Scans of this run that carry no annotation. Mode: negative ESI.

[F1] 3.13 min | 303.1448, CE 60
51.990 (42);
54.045 (40);
55.049 (47);
61.987 (57);
79.956 (690);
80.964 (1000);
135.982 (78);
149.068 (58);
160.039 (65)

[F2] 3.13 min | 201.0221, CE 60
53.383 (43);
55.877 (40);
79.956 (939);
80.964 (1000);
92.343 (52);
100.038 (48);
190.525 (48)

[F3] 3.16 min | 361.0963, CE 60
59.934 (61);
61.987 (168);
79.956 (556);
80.964 (1000);
115.054 (71);
193.784 (68);
273.260 (69);
273.293 (72)

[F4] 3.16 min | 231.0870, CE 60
62.244 (145);
68.281 (143);
79.956 (1000);
80.964 (255);
92.342 (193);
99.924 (258);
142.787 (142)

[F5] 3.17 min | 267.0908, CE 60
56.968 (30);
79.956 (1000);
80.964 (217);
96.959 (45);
132.166 (41)

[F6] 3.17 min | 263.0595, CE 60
57.004 (52);
79.956 (510);
80.964 (1000);
96.958 (91);
201.048 (99)

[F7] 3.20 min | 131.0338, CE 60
50.687 (405);
58.541 (382);
66.126 (390);
76.153 (407);
83.698 (449);
87.044 (1000);
92.344 (677)

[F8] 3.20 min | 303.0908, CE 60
79.956 (342);
80.964 (1000);
110.010 (51);
248.287 (47)

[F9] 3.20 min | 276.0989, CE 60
67.017 (90);
79.956 (711);
80.964 (641);
92.049 (1000);
92.083 (104);
96.959 (126);
199.061 (140)

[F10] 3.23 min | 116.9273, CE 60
99.924 (1000);
100.924 (103);
116.927 (149)

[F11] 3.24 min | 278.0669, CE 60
79.956 (1000);
80.964 (853);
131.036 (431);
132.044 (660);
144.044 (583);
145.052 (207);
160.039 (900);
173.047 (485);
174.055 (717);
186.055 (448)

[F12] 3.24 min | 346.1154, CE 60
59.921 (100);
61.987 (170);
79.956 (1000);
80.964 (601);
225.775 (130);
320.670 (126)

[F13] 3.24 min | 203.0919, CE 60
51.791 (629);
56.346 (727);
59.873 (666);
67.590 (831);
74.930 (708);
92.343 (1000);
111.245 (740);
111.445 (833);
147.306 (852)

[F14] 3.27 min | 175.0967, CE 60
54.465 (702);
65.115 (936);
67.641 (823);
67.886 (1000);
68.494 (957);
71.049 (976);
78.825 (805);
80.657 (830);
81.452 (891);
162.726 (964)

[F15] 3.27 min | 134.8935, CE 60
65.013 (564);
92.024 (1000);
105.961 (510)

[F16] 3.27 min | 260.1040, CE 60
59.012 (169);
79.016 (144);
79.956 (1000);
80.964 (296);
83.057 (162);
96.958 (221);
137.127 (167);
151.861 (156)

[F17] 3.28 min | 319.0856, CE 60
79.956 (676);
80.964 (1000);
88.009 (62);
96.959 (300);
112.104 (69);
123.856 (82);
247.793 (74);
276.743 (80)

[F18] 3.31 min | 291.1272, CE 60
79.956 (130);
80.964 (1000)

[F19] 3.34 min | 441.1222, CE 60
61.987 (34);
79.956 (1000);
80.964 (122);
96.959 (31)

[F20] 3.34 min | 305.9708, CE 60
79.956 (203);
80.964 (165);
119.049 (100);
132.044 (144);
144.044 (82);
147.032 (169);
159.031 (101);
160.039 (1000);
162.055 (73);
215.975 (212)

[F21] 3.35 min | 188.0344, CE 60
60.125 (195);
68.371 (181);
92.340 (222);
115.946 (170);
116.049 (1000);
137.256 (189);
144.045 (332)

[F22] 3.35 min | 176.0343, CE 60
89.038 (297);
91.017 (354);
104.049 (287);
120.044 (292);
131.036 (449);
132.044 (1000);
176.034 (300)

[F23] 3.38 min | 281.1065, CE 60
79.956 (1000);
80.964 (205);
96.958 (348)

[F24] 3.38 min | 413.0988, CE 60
61.987 (237);
67.078 (203);
79.956 (930);
80.964 (1000);
96.959 (327);
147.031 (255);
160.040 (467);
162.055 (419);
361.388 (261)

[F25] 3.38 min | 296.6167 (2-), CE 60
79.956 (1000);
80.964 (225);
92.342 (54);
96.958 (119);
124.006 (53);
151.002 (39);
160.039 (38)

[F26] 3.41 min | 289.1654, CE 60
52.940 (121);
79.956 (1000);
80.964 (841);
96.958 (163);
125.909 (117);
131.037 (130);
191.869 (130)

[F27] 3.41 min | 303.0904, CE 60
59.012 (32);
79.956 (1000);
80.964 (744);
150.896 (30);
160.039 (114)

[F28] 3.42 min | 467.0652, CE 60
57.932 (203);
79.956 (249);
80.964 (469);
97.987 (277);
147.031 (266);
160.039 (1000);
339.259 (228)

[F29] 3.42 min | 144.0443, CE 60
99.924 (354);
100.932 (288);
103.919 (221);
110.141 (222);
115.919 (259);
116.049 (400);
144.045 (1000)

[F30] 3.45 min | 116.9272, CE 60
99.924 (1000);
100.924 (95);
116.927 (163)

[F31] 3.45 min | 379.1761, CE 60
73.028 (530);
79.956 (955);
80.964 (1000);
96.959 (420);
130.909 (310)

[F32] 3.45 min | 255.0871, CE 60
56.943 (357);
79.956 (1000);
80.964 (504);
95.915 (421);
143.980 (433)

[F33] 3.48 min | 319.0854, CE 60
54.835 (48);
79.956 (1000);
80.964 (995);
92.340 (53);
92.344 (73);
96.959 (239);
181.281 (56);
272.433 (57)

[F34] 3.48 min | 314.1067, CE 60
79.956 (1000);
80.964 (58);
92.344 (80);
102.780 (38);
132.364 (36);
141.323 (43);
155.768 (39);
167.321 (42);
181.351 (38);
181.369 (39)

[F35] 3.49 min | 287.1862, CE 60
52.938 (175);
71.049 (298);
80.964 (1000);
98.036 (227);
115.074 (175);
123.081 (201);
151.111 (280);
197.787 (182);
256.886 (195);
287.186 (395)

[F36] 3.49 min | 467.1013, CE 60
61.987 (171);
79.956 (1000);
80.964 (78);
101.060 (31);
123.042 (31);
152.010 (43);
285.749 (34);
383.142 (36);
398.406 (38);
439.303 (40)

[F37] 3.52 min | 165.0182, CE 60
61.987 (187);
66.025 (76);
66.953 (97);
77.038 (459);
121.028 (1000);
123.113 (97)

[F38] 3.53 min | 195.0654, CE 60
59.012 (56);
61.987 (54);
79.956 (38);
81.033 (1000);
82.036 (35);
91.054 (39);
103.919 (181);
116.049 (63);
123.044 (49)

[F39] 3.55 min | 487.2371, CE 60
79.956 (127);
80.964 (1000)

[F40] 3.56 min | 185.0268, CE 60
79.956 (1000);
121.064 (107);
185.026 (37)

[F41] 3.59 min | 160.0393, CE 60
61.987 (512);
89.038 (85);
104.049 (76);
120.838 (74);
131.036 (630);
132.044 (460);
160.039 (1000)

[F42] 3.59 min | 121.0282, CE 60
60.274 (424);
73.950 (482);
100.448 (482);
119.119 (620);
121.028 (1000)

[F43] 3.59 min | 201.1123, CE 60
57.033 (1000);
59.012 (376);
72.988 (377);
82.975 (369);
99.978 (510);
127.873 (457);
138.889 (381)

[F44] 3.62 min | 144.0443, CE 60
92.344 (30);
116.049 (586);
117.053 (28);
144.044 (1000)

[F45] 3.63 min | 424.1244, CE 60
61.987 (1000);
79.956 (118);
80.964 (258);
96.959 (52)

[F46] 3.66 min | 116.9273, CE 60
99.924 (1000);
100.924 (87);
116.927 (160)

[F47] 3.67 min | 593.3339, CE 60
59.012 (1000);
61.987 (152);
79.956 (156);
80.964 (155);
94.065 (271);
96.080 (111);
120.080 (302);
122.096 (86);
124.075 (275);
134.096 (144)

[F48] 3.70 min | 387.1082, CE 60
108.020 (260);
109.028 (1000);
131.049 (121);
147.044 (308);
159.044 (295);
161.059 (121);
225.055 (120);
237.055 (400);
253.051 (177);
269.082 (150)

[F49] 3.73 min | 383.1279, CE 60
79.956 (539);
80.964 (1000);
94.028 (39);
94.065 (32);
95.036 (44);
96.959 (43);
99.924 (172);
109.052 (100);
124.076 (133)

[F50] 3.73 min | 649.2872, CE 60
79.956 (1000);
80.964 (380);
96.858 (196);
120.080 (218);
144.044 (498);
159.070 (261);
514.831 (301);
607.448 (256);
617.495 (247)

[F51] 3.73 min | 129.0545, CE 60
58.914 (258);
60.612 (255);
61.643 (204);
74.829 (242);
92.343 (1000);
92.632 (252);
109.460 (252);
116.093 (266)

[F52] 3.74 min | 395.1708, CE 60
61.987 (215);
68.889 (145);
70.031 (148);
74.100 (142);
77.965 (136);
79.956 (1000);
80.964 (633);
121.839 (153);
231.249 (173)

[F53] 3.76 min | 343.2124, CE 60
57.033 (174);
79.956 (1000);
80.964 (892);
119.839 (126);
125.125 (119);
236.925 (135)

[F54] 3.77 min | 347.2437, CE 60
57.033 (415);
59.012 (215);
61.987 (932);
79.956 (1000);
80.964 (535);
96.959 (745);
121.028 (531);
123.044 (181);
134.036 (200);
135.044 (569)

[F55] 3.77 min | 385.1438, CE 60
79.956 (70);
80.964 (1000);
134.096 (236)

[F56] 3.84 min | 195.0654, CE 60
91.054 (166);
93.033 (92);
103.919 (237);
108.020 (69);
135.044 (1000);
136.053 (158)

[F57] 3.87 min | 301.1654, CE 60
79.956 (1000);
80.963 (457);
81.033 (107);
95.049 (589);
97.064 (703)

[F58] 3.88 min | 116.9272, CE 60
99.924 (1000);
100.924 (102);
116.927 (129)

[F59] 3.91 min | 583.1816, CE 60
61.987 (1000);
79.956 (955);
87.889 (164);
96.958 (963);
107.049 (297);
135.044 (287);
149.061 (194);
199.076 (218);
227.071 (291);
242.151 (164)

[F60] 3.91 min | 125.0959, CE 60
63.203 (880);
65.734 (932);
67.600 (823);
71.292 (817);
81.853 (830);
84.308 (1000);
123.450 (904)

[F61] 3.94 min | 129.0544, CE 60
55.077 (503);
59.676 (531);
60.717 (469);
63.296 (561);
67.699 (499);
82.763 (538);
88.350 (528);
89.846 (538);
92.343 (1000);
102.085 (595)

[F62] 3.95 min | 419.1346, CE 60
59.012 (386);
79.956 (480);
80.964 (519);
96.959 (684);
108.020 (975);
109.028 (374);
121.028 (756);
123.007 (439);
161.024 (359);
162.031 (1000)

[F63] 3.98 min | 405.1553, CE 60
59.012 (1000);
61.987 (387);
79.956 (325);
80.964 (334);
93.033 (127);
96.959 (145);
108.020 (472);
121.028 (873);
135.044 (834);
367.830 (77)

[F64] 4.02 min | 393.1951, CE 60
79.956 (1000);
80.964 (62)

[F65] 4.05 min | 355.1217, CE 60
79.956 (1000);
80.964 (56)

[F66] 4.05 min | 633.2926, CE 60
61.987 (1000);
79.955 (101);
80.024 (64);
80.964 (130);
129.865 (81);
172.031 (72);
624.302 (77)

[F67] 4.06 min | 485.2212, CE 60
61.987 (211);
79.956 (1000);
80.964 (216);
96.959 (188)

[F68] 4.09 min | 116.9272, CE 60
99.924 (1000);
100.925 (83);
116.927 (164)

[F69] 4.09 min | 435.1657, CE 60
59.012 (654);
61.987 (411);
79.956 (301);
121.028 (95);
123.008 (266);
123.044 (378);
149.023 (135);
150.031 (1000);
151.038 (134);
165.054 (312)

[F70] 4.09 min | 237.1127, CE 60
68.028 (376);
79.956 (1000);
84.041 (365);
115.978 (409);
167.012 (406)

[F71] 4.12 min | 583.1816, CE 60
59.012 (371);
61.987 (1000);
79.956 (367);
80.964 (117);
96.959 (968);
135.044 (345);
147.044 (149);
251.072 (138);
355.243 (104);
406.211 (95)

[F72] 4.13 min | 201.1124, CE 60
80.357 (154);
81.350 (155);
92.345 (1000);
93.452 (170);
139.112 (773);
170.155 (189)

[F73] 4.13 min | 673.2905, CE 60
79.956 (493);
80.964 (1000);
93.971 (37)

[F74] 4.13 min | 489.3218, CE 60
54.952 (140);
56.933 (145);
61.987 (740);
79.956 (1000);
80.963 (339);
83.049 (198);
96.958 (730);
140.156 (175);
161.976 (193);
472.523 (175)

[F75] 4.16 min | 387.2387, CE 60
59.012 (189);
79.956 (1000);
80.964 (175);
88.973 (125);
93.925 (104);
96.959 (189);
101.902 (116);
225.746 (134);
365.261 (164);
374.341 (150)

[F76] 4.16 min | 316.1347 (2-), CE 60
79.956 (1000);
80.964 (49);
92.340 (34);
92.345 (47);
95.951 (558);
96.959 (276);
614.142 (32)

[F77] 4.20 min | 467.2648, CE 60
61.987 (773);
70.083 (158);
79.956 (1000);
80.963 (801);
106.063 (168);
115.912 (167);
282.293 (211);
404.162 (178);
452.399 (202);
459.358 (224)

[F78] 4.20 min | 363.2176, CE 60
57.033 (1000);
79.956 (812);
96.958 (925);
99.924 (554);
261.188 (661);
284.044 (542);
304.028 (546);
310.713 (458);
317.211 (697);
363.216 (792)

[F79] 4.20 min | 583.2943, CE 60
51.989 (32);
61.987 (482);
79.956 (307);
80.963 (81);
95.951 (88);
96.959 (1000);
311.360 (47);
337.352 (40);
579.464 (42)

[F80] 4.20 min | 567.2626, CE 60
61.987 (248);
64.921 (46);
71.880 (43);
79.956 (581);
80.964 (77);
95.950 (146);
96.959 (1000);
127.096 (47);
432.837 (52);
512.328 (53)

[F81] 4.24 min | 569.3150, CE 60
61.987 (151);
79.956 (284);
95.951 (233);
96.959 (1000)

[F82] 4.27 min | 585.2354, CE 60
61.987 (1000);
79.956 (645);
80.964 (120);
96.959 (660);
177.012 (109);
273.911 (101);
318.928 (101);
342.776 (102);
430.936 (137);
582.311 (115)

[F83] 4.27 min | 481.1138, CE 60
57.033 (973);
61.987 (1000);
63.023 (158);
65.002 (471);
79.956 (668);
80.963 (258);
83.012 (151);
96.959 (378);
125.023 (186);
362.066 (133)

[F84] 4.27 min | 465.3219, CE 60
61.987 (1000);
61.990 (130);
69.033 (123);
79.956 (517);
80.964 (107);
87.937 (112);
96.958 (202);
327.373 (123);
353.707 (139);
449.047 (134)

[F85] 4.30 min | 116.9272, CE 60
99.924 (1000);
100.925 (84);
116.927 (144)

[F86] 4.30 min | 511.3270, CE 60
61.987 (559);
73.954 (103);
79.956 (1000);
80.963 (551);
96.958 (466);
197.116 (116);
438.817 (116)

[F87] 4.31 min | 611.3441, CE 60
52.917 (213);
59.012 (1000);
61.987 (294);
110.059 (294);
122.060 (937);
154.062 (258);
293.792 (233);
307.180 (218);
313.133 (228);
524.143 (225)

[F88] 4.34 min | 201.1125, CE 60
92.343 (1000);
100.432 (248);
103.793 (224);
119.661 (259);
140.792 (210)

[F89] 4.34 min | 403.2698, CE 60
54.977 (78);
57.033 (114);
59.012 (127);
75.054 (88);
79.956 (451);
80.963 (135);
91.110 (98);
96.959 (1000);
268.053 (110);
347.373 (130)

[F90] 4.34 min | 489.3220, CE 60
61.987 (1000);
79.956 (624);
96.959 (862);
103.869 (559);
140.888 (533)

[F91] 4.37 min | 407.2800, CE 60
59.012 (977);
61.987 (761);
79.956 (697);
80.964 (1000);
96.958 (667);
128.012 (154);
407.279 (814)

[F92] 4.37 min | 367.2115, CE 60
78.572 (563);
86.679 (535);
92.343 (1000);
227.943 (591);
302.936 (669);
320.665 (657)

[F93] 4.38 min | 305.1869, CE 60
59.012 (1000);
79.956 (115);
96.959 (141);
301.825 (99)

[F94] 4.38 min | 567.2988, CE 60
61.987 (251);
79.956 (922);
80.963 (61);
95.951 (958);
96.959 (1000);
168.010 (42);
316.038 (40);
489.656 (42);
537.105 (43);
567.304 (50)

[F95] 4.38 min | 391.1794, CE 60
61.987 (34);
79.956 (369);
80.964 (1000);
96.958 (39);
217.987 (36)

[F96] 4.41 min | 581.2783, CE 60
61.987 (879);
79.956 (190);
80.964 (122);
96.959 (1000);
117.136 (89);
144.090 (96);
185.159 (106);
346.021 (104)

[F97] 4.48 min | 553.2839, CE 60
61.987 (87);
79.956 (626);
80.964 (106);
95.951 (336);
96.959 (1000)

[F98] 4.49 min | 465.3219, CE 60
61.987 (976);
76.098 (224);
78.957 (527);
79.956 (479);
80.963 (331);
91.000 (236);
96.959 (1000);
197.097 (249);
314.953 (217)

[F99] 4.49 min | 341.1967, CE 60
52.944 (762);
111.017 (836);
112.998 (929);
278.021 (1000)

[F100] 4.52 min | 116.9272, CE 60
99.924 (1000);
100.924 (89);
116.927 (160)

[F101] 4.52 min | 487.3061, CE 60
52.923 (85);
61.987 (546);
79.956 (390);
80.964 (104);
96.959 (1000);
125.894 (96);
306.275 (99);
414.063 (116);
423.313 (112);
471.010 (109)

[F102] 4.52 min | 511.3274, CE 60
61.987 (495);
79.956 (1000);
96.959 (341);
112.056 (230);
124.006 (297);
140.140 (273)

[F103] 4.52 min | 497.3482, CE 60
61.987 (1000);
79.956 (896);
96.958 (460);
412.691 (202);
457.190 (199)

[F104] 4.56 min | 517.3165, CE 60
56.981 (198);
57.000 (218);
61.987 (1000);
79.956 (242);
96.959 (439);
121.028 (378);
334.195 (278)

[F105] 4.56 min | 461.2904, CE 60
54.014 (406);
61.987 (1000);
76.022 (479);
111.088 (455);
248.304 (562);
310.740 (671);
326.868 (573)

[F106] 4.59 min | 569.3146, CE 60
61.987 (80);
79.956 (129);
80.964 (37);
83.049 (35);
95.951 (63);
96.959 (1000);
569.313 (35)

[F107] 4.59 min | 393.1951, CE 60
79.956 (439);
80.964 (1000)

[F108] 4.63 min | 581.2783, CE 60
61.987 (45);
79.956 (400);
80.964 (76);
95.951 (120);
96.959 (1000);
519.276 (30);
581.278 (44)

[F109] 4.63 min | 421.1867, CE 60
61.987 (1000);
79.956 (92);
80.964 (81);
93.033 (83);
121.029 (86);
159.031 (57);
281.239 (55);
300.917 (63)

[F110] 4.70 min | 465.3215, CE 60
61.987 (1000);
69.979 (186);
78.958 (827);
79.956 (508);
96.959 (474);
174.871 (221);
312.272 (242)

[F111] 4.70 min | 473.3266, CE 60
61.987 (981);
96.958 (1000);
301.686 (558);
309.238 (484);
466.725 (562)

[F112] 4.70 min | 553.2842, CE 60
61.987 (124);
79.956 (184);
95.951 (163);
96.959 (1000)

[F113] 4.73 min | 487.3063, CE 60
54.017 (61);
61.987 (162);
79.956 (298);
96.959 (1000);
216.963 (80);
255.185 (87);
293.970 (78);
355.934 (74);
487.301 (95)

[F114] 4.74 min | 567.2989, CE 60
61.987 (123);
79.956 (462);
80.964 (83);
95.951 (222);
96.959 (1000);
460.212 (31)

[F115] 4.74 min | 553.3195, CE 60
61.987 (96);
79.956 (184);
95.951 (157);
96.959 (1000)

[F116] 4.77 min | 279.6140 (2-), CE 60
79.956 (708);
80.964 (140);
96.959 (1000);
106.979 (57);
126.904 (149)

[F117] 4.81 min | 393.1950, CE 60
56.065 (42);
61.987 (82);
78.916 (49);
79.956 (860);
80.964 (1000);
134.891 (44);
258.318 (48)

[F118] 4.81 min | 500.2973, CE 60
61.987 (1000)

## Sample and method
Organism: Rattus norvegicus
Instrument: Thermo Q Exactive Orbitrap
Time: 2 weeks
Dose: 100 mg/kg body weight
Health: CCl4-induced liver fibrosis
Material: feces
Sample: treatment: 40% CCl4 + corn oil(Two times each week); concentration: 100 mg/kg (body weight)
Dataset: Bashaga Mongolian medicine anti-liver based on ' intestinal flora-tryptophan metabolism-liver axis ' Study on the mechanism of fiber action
